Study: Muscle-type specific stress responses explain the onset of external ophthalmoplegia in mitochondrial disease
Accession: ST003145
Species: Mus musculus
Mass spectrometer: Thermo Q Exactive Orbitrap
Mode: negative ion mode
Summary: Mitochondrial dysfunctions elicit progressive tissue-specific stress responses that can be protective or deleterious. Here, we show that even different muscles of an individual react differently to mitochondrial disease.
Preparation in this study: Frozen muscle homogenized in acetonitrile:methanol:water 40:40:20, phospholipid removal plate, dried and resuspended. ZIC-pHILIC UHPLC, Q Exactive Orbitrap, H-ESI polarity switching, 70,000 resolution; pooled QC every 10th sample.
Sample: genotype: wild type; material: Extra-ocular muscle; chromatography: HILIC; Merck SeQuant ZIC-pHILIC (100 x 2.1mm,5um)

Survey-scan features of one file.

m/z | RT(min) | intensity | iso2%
116.072 | 6.29 | 1.7e5 | -
61.005 | 6.31 | 1.8e6 | -
72.993 | 6.31 | 6.7e5 | -
396.072 | 6.31 | 3.1e5 | -
152.002 | 6.33 | 2.0e6 | -
372.105 | 6.33 | 6.3e5 | -
335.079 | 6.33 | 1.9e5 | -
129.019 | 6.35 | 4.6e6 | -
61.056 | 6.35 | 2.6e5 | -
117.020 | 6.35 | 2.1e5 | -
60.017 | 6.35 | 1.7e5 | -
91.649 | 6.35 | 1.5e5 | -
199.170 | 6.37 | 2.6e5 | -
126.905 | 6.41 | 1.3e6 | -
122.976 | 6.41 | 2.4e5 | -
60.980 | 6.43 | 4.9e6 | -
61.006 | 6.43 | 2.6e6 | -
136.028 | 6.43 | 6.0e5 | -
62.997 | 6.45 | 5.1e6 | -
147.066 | 6.45 | 1.0e6 | -
379.101 | 6.45 | 4.9e5 | -
134.989 | 6.45 | 2.3e5 | -
61.031 | 6.47 | 2.1e5 | -
59.997 | 6.47 | 1.7e5 | -
111.009 | 6.47 | 1.5e5 | -
293.052 | 6.51 | 1.6e5 | -
136.028 | 6.52 | 1.0e6 | -
80.965 | 6.52 | 3.2e5 | -
299.259 | 6.54 | 2.6e5 | -
346.119 | 6.56 | 2.2e5 | -
297.244 | 6.56 | 2.0e5 | -
59.014 | 6.58 | 2.1e6 | -
264.074 | 6.58 | 7.8e5 | -
61.006 | 6.62 | 4.9e6 | -
171.139 | 6.64 | 1.4e5 | -
217.083 | 6.66 | 3.9e5 | -
213.078 | 6.66 | 2.1e5 | -
137.036 | 6.66 | 2.1e5 | -
127.998 | 6.66 | 1.5e5 | -
61.005 | 6.68 | 3.6e6 | -
103.015 | 6.68 | 2.3e6 | -
60.988 | 6.68 | 1.3e6 | -
140.986 | 6.68 | 3.9e5 | -
379.057 | 6.68 | 2.6e5 | -
129.092 | 6.68 | 1.6e5 | -
59.025 | 6.70 | 3.2e6 | -
61.006 | 6.72 | 4.7e6 | -
193.072 | 6.72 | 1.5e6 | -
358.093 | 6.72 | 3.3e5 | -
117.020 | 6.72 | 1.7e5 | -
189.088 | 6.74 | 4.5e5 | -
100.053 | 6.74 | 4.3e5 | -
155.010 | 6.74 | 4.0e5 | -
302.052 | 6.74 | 1.8e5 | -
61.988 | 6.76 | 2.7e6 | -
178.041 | 6.76 | 6.1e5 | -
201.113 | 6.78 | 1.1e6 | -
239.140 | 6.78 | 1.9e5 | -
91.040 | 6.82 | 2.3e6 | -
194.075 | 6.82 | 1.5e5 | -
357.089 | 6.83 | 1.9e6 | -
235.082 | 6.83 | 1.3e6 | -
237.124 | 6.83 | 5.8e5 | -
96.970 | 6.83 | 2.6e5 | -
335.079 | 6.83 | 2.1e5 | -
72.009 | 6.83 | 1.9e5 | -
179.056 | 6.83 | 1.4e5 | -
62.997 | 6.85 | 5.2e6 | -
103.015 | 6.85 | 5.0e6 | -
61.005 | 6.85 | 3.1e6 | -
60.998 | 6.87 | 1.3e6 | -
60.989 | 6.87 | 1.3e6 | -
122.976 | 6.87 | 3.4e5 | -
116.072 | 6.87 | 2.3e5 | -
59.997 | 6.87 | 1.9e5 | -
182.049 | 6.89 | 3.1e5 | -
245.139 | 6.89 | 3.0e5 | -
195.045 | 6.89 | 2.8e5 | -
342.568 | 6.89 | 2.6e5 | -
147.030 | 6.91 | 3.6e5 | -
124.991 | 6.93 | 1.8e6 | -
99.009 | 6.93 | 1.8e5 | -
126.020 | 6.93 | 1.7e5 | -
169.098 | 6.93 | 1.6e5 | -
144.030 | 6.95 | 3.1e5 | -
62.013 | 6.95 | 1.8e5 | -
199.170 | 6.95 | 1.4e5 | -
131.091 | 6.97 | 1.2e6 | -
60.022 | 6.97 | 1.5e5 | -
58.006 | 6.97 | 1.2e5 | -
129.092 | 7.01 | 1.3e5 | -
60.981 | 7.03 | 4.1e6 | -
135.066 | 7.05 | 4.4e6 | -
187.073 | 7.05 | 3.8e5 | -
143.071 | 7.05 | 1.6e5 | -
171.139 | 7.05 | 1.4e5 | -
61.006 | 7.07 | 4.8e6 | -
383.047 | 7.07 | 4.0e5 | -
143.046 | 7.09 | 2.7e5 | -
241.217 | 7.09 | 1.7e5 | -
137.024 | 7.11 | 1.4e5 | -
146.046 | 7.15 | 1.2e6 | -
317.019 | 7.15 | 6.2e5 | -
125.991 | 7.15 | 2.1e5 | -
59.014 | 7.16 | 1.9e6 | -
111.009 | 7.16 | 1.9e5 | -
231.124 | 7.16 | 1.5e5 | -
89.022 | 7.18 | 2.3e5 | -
119.035 | 7.20 | 6.3e5 | -
59.997 | 7.20 | 2.6e5 | -
126.987 | 7.22 | 8.5e5 | -
60.989 | 7.24 | 1.0e6 | -
158.119 | 7.26 | 5.5e5 | -
283.068 | 7.26 | 2.7e5 | -
143.071 | 7.26 | 1.8e5 | -
60.980 | 7.28 | 5.2e6 | -
129.019 | 7.28 | 4.6e6 | -
164.072 | 7.28 | 1.9e5 | -
264.109 | 7.30 | 4.6e5 | -
156.013 | 7.30 | 3.1e5 | -
179.056 | 7.30 | 2.5e5 | -
91.649 | 7.30 | 1.4e5 | -
61.005 | 7.32 | 3.8e6 | -
202.109 | 7.32 | 6.8e5 | -
204.088 | 7.32 | 3.9e5 | -
60.988 | 7.34 | 1.0e6 | -
189.041 | 7.34 | 9.8e5 | -
160.098 | 7.34 | 7.8e5 | -
192.034 | 7.34 | 1.5e5 | -
59.014 | 7.36 | 2.2e6 | -
154.087 | 7.40 | 1.8e5 | -
193.024 | 7.42 | 2.4e5 | -
61.005 | 7.44 | 2.4e6 | -
61.044 | 7.44 | 4.3e5 | -
241.217 | 7.44 | 1.5e5 | -
60.998 | 7.45 | 1.1e6 | -
470.189 | 7.49 | 1.1e6 | -
148.044 | 7.53 | 3.7e5 | -
266.959 | 7.53 | 2.9e5 | -
135.066 | 7.57 | 3.8e6 | -
178.072 | 7.57 | 5.3e5 | -
185.022 | 7.57 | 4.2e5 | -
61.006 | 7.59 | 5.1e6 | -
60.981 | 7.59 | 3.5e6 | -
75.009 | 7.59 | 2.9e6 | -
115.004 | 7.59 | 1.1e6 | -
59.463 | 7.59 | 4.2e5 | -
60.980 | 7.63 | 4.8e6 | -
267.189 | 7.63 | 5.6e5 | -
116.072 | 7.63 | 5.4e5 | -
459.101 | 7.63 | 2.8e5 | -
60.021 | 7.63 | 2.2e5 | -
478.161 | 7.63 | 1.6e5 | -
384.153 | 7.65 | 1.0e6 | -
652.235 | 7.65 | 6.2e5 | -
268.070 | 7.67 | 1.7e6 | -
59.464 | 7.67 | 7.0e5 | -
61.007 | 7.67 | 4.6e5 | -
149.046 | 7.67 | 3.4e5 | -
59.575 | 7.67 | 1.5e5 | -
60.997 | 7.71 | 1.2e6 | -
267.058 | 7.71 | 1.1e6 | -
60.988 | 7.71 | 1.0e6 | -
803.239 | 7.73 | 1.9e6 | -
266.957 | 7.73 | 5.1e5 | -
66.770 | 7.73 | 2.4e5 | -
267.062 | 7.74 | 1.1e6 | -
132.030 | 7.74 | 3.3e5 | -
86.025 | 7.74 | 1.9e5 | -
134.990 | 7.74 | 1.8e5 | -
136.028 | 7.76 | 6.5e5 | -
62.013 | 7.76 | 2.8e5 | -
72.009 | 7.76 | 2.0e5 | -
61.006 | 7.80 | 4.6e6 | -
267.050 | 7.80 | 2.6e5 | -
270.081 | 7.80 | 2.5e5 | -
148.044 | 7.82 | 3.9e6 | -
163.061 | 7.84 | 1.9e6 | -
267.192 | 7.84 | 4.0e5 | -
162.077 | 7.84 | 3.1e5 | -
150.040 | 7.86 | 2.8e5 | -
143.071 | 7.86 | 1.4e5 | -
93.046 | 7.96 | 1.9e5 | -
467.119 | 7.98 | 7.7e5 | -
230.103 | 7.98 | 1.9e5 | -
86.025 | 7.98 | 1.8e5 | -
137.036 | 8.00 | 2.8e6 | -
60.990 | 8.00 | 1.1e6 | -
61.044 | 8.00 | 3.9e5 | -
60.968 | 8.00 | 2.2e5 | -
202.109 | 8.02 | 2.4e5 | -
91.649 | 8.02 | 1.4e5 | -
117.020 | 8.04 | 1.7e5 | -
138.039 | 8.07 | 2.2e5 | -
96.970 | 8.09 | 1.5e5 | -
399.083 | 8.13 | 5.5e5 | -
162.077 | 8.13 | 1.8e5 | -
391.065 | 8.15 | 6.6e5 | -
60.989 | 8.17 | 1.5e6 | -
111.009 | 8.17 | 1.9e5 | -
188.101 | 8.17 | 1.2e5 | -
199.171 | 8.19 | 2.0e5 | -
213.079 | 8.21 | 1.9e5 | -
127.077 | 8.23 | 1.9e5 | -
61.006 | 8.25 | 4.8e6 | -
264.063 | 8.27 | 3.6e5 | -
351.071 | 8.29 | 4.1e5 | -
136.040 | 8.31 | 7.9e5 | -
419.107 | 8.31 | 5.1e5 | -
102.056 | 8.31 | 2.9e5 | -
428.143 | 8.31 | 2.9e5 | -
173.057 | 8.31 | 1.8e5 | -
171.066 | 8.33 | 9.2e5 | -
179.056 | 8.33 | 1.8e5 | -
99.009 | 8.37 | 1.3e5 | -
152.996 | 8.38 | 1.9e6 | -
152.023 | 8.38 | 7.5e5 | -
303.060 | 8.38 | 2.9e5 | -
136.070 | 8.40 | 1.7e5 | -
222.098 | 8.42 | 5.3e5 | -
343.053 | 8.42 | 3.5e5 | -
163.061 | 8.44 | 3.3e6 | -
305.030 | 8.44 | 2.8e5 | -
149.046 | 8.44 | 1.8e5 | -
131.091 | 8.44 | 1.3e5 | -
175.072 | 8.46 | 3.1e5 | -
391.065 | 8.46 | 1.5e5 | -
201.077 | 8.46 | 1.2e5 | -
187.098 | 8.48 | 1.3e6 | -
103.040 | 8.48 | 1.8e5 | -
61.005 | 8.50 | 4.0e6 | -
190.036 | 8.52 | 2.2e5 | -
61.006 | 8.54 | 4.6e6 | -
196.029 | 8.54 | 8.9e5 | -
93.045 | 8.54 | 4.0e5 | -
89.047 | 8.56 | 1.4e5 | -
110.036 | 8.60 | 3.0e5 | -
242.078 | 8.64 | 3.3e6 | -
105.020 | 8.64 | 1.5e6 | -
175.072 | 8.64 | 3.4e5 | -
60.997 | 8.66 | 1.4e6 | -
179.056 | 8.66 | 5.1e5 | -
115.077 | 8.66 | 3.7e5 | -
72.009 | 8.66 | 2.0e5 | -
151.030 | 8.66 | 1.5e5 | -
60.981 | 8.68 | 4.9e6 | -
149.046 | 8.70 | 3.1e5 | -
60.011 | 8.70 | 2.5e5 | -
129.092 | 8.70 | 2.2e5 | -
171.139 | 8.70 | 2.1e5 | -
199.170 | 8.70 | 2.0e5 | -
119.035 | 8.72 | 2.3e5 | -
231.124 | 8.74 | 2.4e5 | -
243.062 | 8.75 | 8.9e5 | -
166.018 | 8.75 | 3.0e5 | -
190.036 | 8.75 | 1.8e5 | -
60.987 | 8.79 | 6.0e5 | -
171.103 | 8.79 | 1.7e5 | -
59.985 | 8.81 | 2.9e5 | -
205.083 | 8.81 | 2.7e5 | -
86.025 | 8.81 | 2.6e5 | -
130.023 | 8.81 | 2.0e5 | -
128.035 | 8.83 | 4.6e5 | -
270.946 | 8.87 | 3.3e5 | -
315.002 | 8.87 | 3.3e5 | -
90.972 | 8.87 | 2.1e5 | -
167.852 | 8.87 | 1.8e5 | -
143.046 | 8.89 | 3.6e5 | -
98.025 | 8.89 | 1.7e5 | -
233.078 | 8.91 | 5.5e5 | -
272.944 | 8.91 | 2.8e5 | -
169.850 | 8.91 | 2.5e5 | -
91.040 | 8.93 | 8.0e5 | -
313.004 | 8.93 | 3.7e5 | -
140.919 | 8.93 | 3.2e5 | -
80.917 | 8.95 | 8.4e5 | -
142.917 | 8.95 | 3.3e5 | -
78.919 | 8.97 | 7.2e5 | -
143.071 | 8.97 | 2.2e5 | -
111.009 | 8.97 | 1.7e5 | -
128.072 | 8.99 | 2.9e5 | -
217.108 | 8.99 | 2.7e5 | -
166.054 | 9.01 | 1.6e6 | -
213.078 | 9.01 | 2.4e5 | -
91.029 | 9.03 | 1.6e5 | -
391.572 | 9.05 | 7.0e5 | -
784.154 | 9.05 | 5.4e5 | -
240.040 | 9.05 | 3.5e5 | -
215.092 | 9.07 | 3.4e5 | -
60.930 | 9.07 | 2.8e5 | -
60.955 | 9.07 | 2.4e5 | -
207.043 | 9.07 | 1.9e5 | -
135.030 | 9.08 | 3.9e6 | -
171.066 | 9.08 | 2.5e5 | -
216.088 | 9.10 | 4.5e5 | -
327.085 | 9.14 | 2.8e5 | -
285.271 | 9.14 | 2.6e5 | -
60.988 | 9.18 | 1.3e6 | -
168.078 | 9.18 | 5.2e5 | -
586.096 | 9.20 | 3.7e5 | -
252.066 | 9.20 | 2.3e5 | -
136.033 | 9.20 | 2.2e5 | -
73.030 | 9.20 | 1.8e5 | -
61.006 | 9.24 | 4.6e6 | -
114.056 | 9.24 | 3.8e6 | -
151.061 | 9.24 | 9.7e5 | -
203.093 | 9.24 | 3.9e5 | -
187.038 | 9.28 | 8.9e5 | -
208.986 | 9.28 | 5.3e5 | -
189.035 | 9.28 | 3.5e5 | -
175.072 | 9.28 | 2.5e5 | -
187.109 | 9.30 | 3.6e5 | -
283.068 | 9.32 | 8.7e5 | -
130.011 | 9.34 | 2.8e5 | -
261.030 | 9.34 | 2.7e5 | -
238.050 | 9.34 | 2.7e5 | -
282.084 | 9.36 | 3.4e6 | -
62.013 | 9.36 | 1.8e5 | -
60.981 | 9.38 | 4.7e6 | -
60.998 | 9.38 | 1.5e6 | -
60.988 | 9.38 | 1.2e6 | -
318.061 | 9.38 | 1.0e6 | -
228.993 | 9.38 | 6.9e5 | -
217.108 | 9.38 | 6.2e5 | -
132.868 | 9.38 | 3.6e5 | -
601.153 | 9.38 | 1.9e5 | -
287.052 | 9.40 | 1.1e6 | -
163.025 | 9.40 | 3.4e5 | -
300.040 | 9.40 | 2.5e5 | -
181.029 | 9.42 | 1.6e6 | -
173.082 | 9.42 | 1.5e6 | -
320.058 | 9.42 | 4.5e5 | -
226.012 | 9.42 | 4.0e5 | -
152.996 | 9.42 | 1.4e5 | -
226.996 | 9.43 | 2.1e6 | -
147.030 | 9.43 | 1.3e6 | -
189.004 | 9.43 | 3.6e5 | -
256.059 | 9.43 | 3.2e5 | -
190.036 | 9.43 | 2.5e5 | -
98.967 | 9.45 | 5.1e6 | -
206.031 | 9.45 | 3.8e5 | -
173.009 | 9.47 | 1.6e6 | -
174.041 | 9.47 | 9.0e5 | -
191.056 | 9.47 | 4.5e5 | -
216.043 | 9.47 | 2.5e5 | -
180.071 | 9.47 | 2.1e5 | -
103.040 | 9.47 | 2.0e5 | -
161.009 | 9.47 | 1.7e5 | -
61.006 | 9.49 | 4.8e6 | -
60.980 | 9.49 | 2.5e6 | -
60.987 | 9.49 | 7.3e5 | -
82.954 | 9.49 | 2.6e5 | -
210.983 | 9.49 | 2.2e5 | -
164.039 | 9.51 | 5.3e5 | -
211.001 | 9.51 | 4.9e5 | -
75.009 | 9.51 | 4.7e5 | -
305.045 | 9.51 | 2.9e5 | -
159.078 | 9.51 | 1.9e5 | -
57.034 | 9.51 | 1.7e5 | -
61.005 | 9.53 | 4.5e6 | -
359.048 | 9.53 | 7.0e5 | -
117.020 | 9.53 | 5.4e5 | -
149.046 | 9.53 | 3.6e5 | -
59.996 | 9.53 | 2.1e5 | -
141.067 | 9.53 | 1.4e5 | -
335.050 | 9.55 | 1.8e6 | -
197.022 | 9.55 | 7.2e5 | -
303.058 | 9.55 | 5.6e5 | -
413.072 | 9.55 | 5.1e5 | -
377.059 | 9.55 | 4.1e5 | -
96.995 | 9.55 | 1.5e5 | -
86.025 | 9.55 | 1.2e5 | -
72.009 | 9.57 | 2.0e5 | -
158.082 | 9.59 | 1.8e5 | -
61.006 | 9.61 | 3.7e6 | -
168.018 | 9.61 | 3.0e5 | -
202.998 | 9.63 | 2.2e5 | -
154.869 | 9.63 | 2.2e5 | -
72.943 | 9.63 | 2.1e5 | -
274.070 | 9.63 | 1.6e5 | -
393.156 | 9.63 | 1.4e5 | -
146.082 | 9.65 | 3.4e6 | -
222.098 | 9.65 | 3.1e6 | -
101.025 | 9.65 | 2.1e6 | -
129.019 | 9.65 | 1.9e6 | -
201.077 | 9.65 | 6.2e5 | -
203.093 | 9.65 | 6.1e5 | -
319.241 | 9.65 | 4.1e5 | -
194.095 | 9.65 | 3.5e5 | -
70.946 | 9.65 | 2.9e5 | -
160.098 | 9.65 | 2.2e5 | -
291.210 | 9.65 | 2.2e5 | -
217.108 | 9.65 | 2.0e5 | -
357.180 | 9.65 | 1.9e5 | -
234.048 | 9.65 | 1.7e5 | -
158.119 | 9.67 | 4.4e5 | -
232.069 | 9.67 | 4.0e5 | -
119.035 | 9.67 | 3.5e5 | -
230.072 | 9.67 | 2.9e5 | -
232.051 | 9.67 | 2.9e5 | -
